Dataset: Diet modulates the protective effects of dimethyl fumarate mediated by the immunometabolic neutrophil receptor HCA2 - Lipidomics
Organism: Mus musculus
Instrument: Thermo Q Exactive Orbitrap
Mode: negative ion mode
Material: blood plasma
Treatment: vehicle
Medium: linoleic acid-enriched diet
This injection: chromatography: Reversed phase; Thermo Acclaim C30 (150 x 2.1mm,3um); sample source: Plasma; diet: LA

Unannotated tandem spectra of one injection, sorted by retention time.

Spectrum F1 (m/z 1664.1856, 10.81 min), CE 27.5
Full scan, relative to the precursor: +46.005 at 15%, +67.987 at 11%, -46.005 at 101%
strong (>30%): 303.233 283.264
medium (5-30%): 794.568 304.236 795.575 508.341 284.268
weak (<5%): 259.243 509.346 224.070 613.254 762.109 522.507 775.018

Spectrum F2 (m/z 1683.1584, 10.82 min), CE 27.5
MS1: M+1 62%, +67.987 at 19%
strong (>30%): 303.234 1320.597 401.761 255.167 214.444 151.404

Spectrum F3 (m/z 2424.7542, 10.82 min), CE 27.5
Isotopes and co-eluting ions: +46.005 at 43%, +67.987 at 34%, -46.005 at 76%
strong (>30%): 303.233 794.568 281.249 283.265
medium (5-30%): 744.557 255.234 508.339 253.218 259.243 304.239 1122.768 745.563 623.448 744.436

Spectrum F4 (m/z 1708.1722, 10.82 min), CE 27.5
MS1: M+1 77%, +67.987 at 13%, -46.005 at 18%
strong (>30%): 1526.781 1255.470 1312.073 303.234 794.571 1008.967 443.080 1101.065 649.574 281.249 245.683 230.520 322.275 535.494

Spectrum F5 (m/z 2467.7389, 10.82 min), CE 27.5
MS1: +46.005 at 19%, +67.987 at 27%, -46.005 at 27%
strong (>30%): 281.250 1092.869 815.542 305.773 334.862 366.868 228.449

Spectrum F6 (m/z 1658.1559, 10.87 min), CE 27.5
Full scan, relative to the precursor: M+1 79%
strong (>30%): 1301.339 281.250 191.993 290.485 166.137 156.426 153.270

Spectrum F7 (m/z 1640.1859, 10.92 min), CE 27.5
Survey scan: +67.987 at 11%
strong (>30%): 281.249 303.233 283.264
medium (5-30%): 307.265 304.237 770.572 282.252 794.573 795.573 771.573 508.341 284.270 255.234 259.243

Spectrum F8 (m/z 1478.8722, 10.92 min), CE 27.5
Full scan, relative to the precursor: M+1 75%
strong (>30%): 306.082 1478.870
medium (5-30%): 335.093 158.048 155.087 142.976 144.958 396.097

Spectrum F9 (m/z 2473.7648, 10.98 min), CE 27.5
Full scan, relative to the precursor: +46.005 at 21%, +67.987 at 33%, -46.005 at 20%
strong (>30%): 303.233 794.571 283.264
medium (5-30%): 508.340 304.237 795.574 259.242
weak (<5%): 224.070 488.207 238.663

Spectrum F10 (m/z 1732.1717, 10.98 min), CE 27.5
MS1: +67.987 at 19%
strong (>30%): 303.233 283.264
medium (5-30%): 441.942 551.545 515.448 119.412 154.478 136.558

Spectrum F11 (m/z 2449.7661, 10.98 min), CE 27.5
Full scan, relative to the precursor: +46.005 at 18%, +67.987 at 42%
strong (>30%): 303.233 794.573 283.264 281.249
medium (5-30%): 770.571 307.265 795.577 1379.824 304.239 255.233 259.243
weak (<5%): 168.497

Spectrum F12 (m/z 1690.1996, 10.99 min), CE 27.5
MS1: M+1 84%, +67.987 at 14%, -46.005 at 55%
strong (>30%): 303.232
medium (5-30%): 1251.816 283.265 920.316 420.668 309.281 162.771 216.691 192.874 143.681 162.136 161.145 130.874

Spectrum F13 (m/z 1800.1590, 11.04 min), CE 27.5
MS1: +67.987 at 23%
strong (>30%): 1011.488 253.330 311.743 303.237 271.841 163.400 153.111

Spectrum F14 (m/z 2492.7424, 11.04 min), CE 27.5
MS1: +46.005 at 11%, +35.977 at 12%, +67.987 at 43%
strong (>30%): 1818.087 1430.650 1664.003 594.391 303.233 718.261 685.699 505.924 413.952 224.375

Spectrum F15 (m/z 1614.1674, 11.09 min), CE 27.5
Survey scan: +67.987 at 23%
strong (>30%): 303.233 281.249 744.553 283.265 255.233
medium (5-30%): 794.572 518.228 427.653 323.166 501.303 259.418 339.905 333.382 443.151

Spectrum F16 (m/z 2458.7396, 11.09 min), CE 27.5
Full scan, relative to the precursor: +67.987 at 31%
strong (>30%): 887.568
medium (5-30%): 283.265 305.248 888.569 241.013 581.310 419.255 223.002
weak (<5%): 1054.570 556.100 599.317 617.943 237.246 352.576

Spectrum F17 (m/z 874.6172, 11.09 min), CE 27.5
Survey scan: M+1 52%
strong (>30%): 89.025
medium (5-30%): 91.976 279.233 283.266
weak (<5%): 298.738 399.841 683.120 343.802 107.866

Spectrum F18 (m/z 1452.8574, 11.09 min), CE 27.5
strong (>30%): 1452.844 306.082
medium (5-30%): 831.302 259.986 700.939 158.046 183.023

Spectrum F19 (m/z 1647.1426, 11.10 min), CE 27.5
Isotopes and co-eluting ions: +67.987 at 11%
strong (>30%): 888.575 887.564 1438.206 605.045 241.013 582.314 550.125
medium (5-30%): 174.998 164.057

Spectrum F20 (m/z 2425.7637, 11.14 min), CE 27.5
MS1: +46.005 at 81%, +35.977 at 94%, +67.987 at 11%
strong (>30%): 279.234 770.574 283.265 303.233
medium (5-30%): 1986.166 2214.857 527.358 799.911 197.069 244.049 202.188

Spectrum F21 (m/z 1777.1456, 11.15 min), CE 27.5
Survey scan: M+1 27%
strong (>30%): 887.573 888.571 430.170 241.013 854.911 500.580 335.137 283.263 278.054

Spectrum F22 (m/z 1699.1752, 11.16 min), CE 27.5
strong (>30%): 887.570 1022.433 888.567 1139.719 801.620 1429.821 1268.395 543.347 283.263 602.511 605.544
medium (5-30%): 186.808 127.003 125.231

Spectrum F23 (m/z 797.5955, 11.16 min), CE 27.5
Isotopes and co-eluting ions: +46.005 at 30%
strong (>30%): 279.233 91.978 280.236 307.264
medium (5-30%): 91.972 310.283 309.281 308.267 281.249 634.942 453.856 130.122 308.340 113.069

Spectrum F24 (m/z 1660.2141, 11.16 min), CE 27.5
strong (>30%): 279.233 1541.596 849.550 972.398 567.855 465.395 491.106
medium (5-30%): 181.412

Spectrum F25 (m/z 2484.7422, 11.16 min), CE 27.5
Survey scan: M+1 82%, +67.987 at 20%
strong (>30%): 887.570 888.570 2389.198 305.247 1806.882 283.263 2443.432
medium (5-30%): 958.089 419.260 720.983 443.057 325.669 241.012 192.240

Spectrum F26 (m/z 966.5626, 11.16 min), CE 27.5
strong (>30%): 91.976 112.987
medium (5-30%): 921.029 141.894

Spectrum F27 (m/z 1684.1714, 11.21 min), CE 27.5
strong (>30%): 279.233 770.571 283.264
medium (5-30%): 1395.216 1517.490 753.084 684.394 315.349 300.461 175.929 146.313 139.625

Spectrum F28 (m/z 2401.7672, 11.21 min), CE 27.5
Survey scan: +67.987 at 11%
strong (>30%): 279.233 770.571 283.264
medium (5-30%): 771.576 280.236 508.341
weak (<5%): 284.268

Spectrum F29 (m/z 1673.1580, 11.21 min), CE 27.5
strong (>30%): 887.567
medium (5-30%): 305.249 241.012 283.264 419.258 581.312 152.997
weak (<5%): 887.389 223.001 297.038 1612.696 599.316

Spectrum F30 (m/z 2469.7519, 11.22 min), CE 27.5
strong (>30%): 279.233 770.570
medium (5-30%): 283.265 1436.499 1035.318 535.445 264.425 311.804 198.482
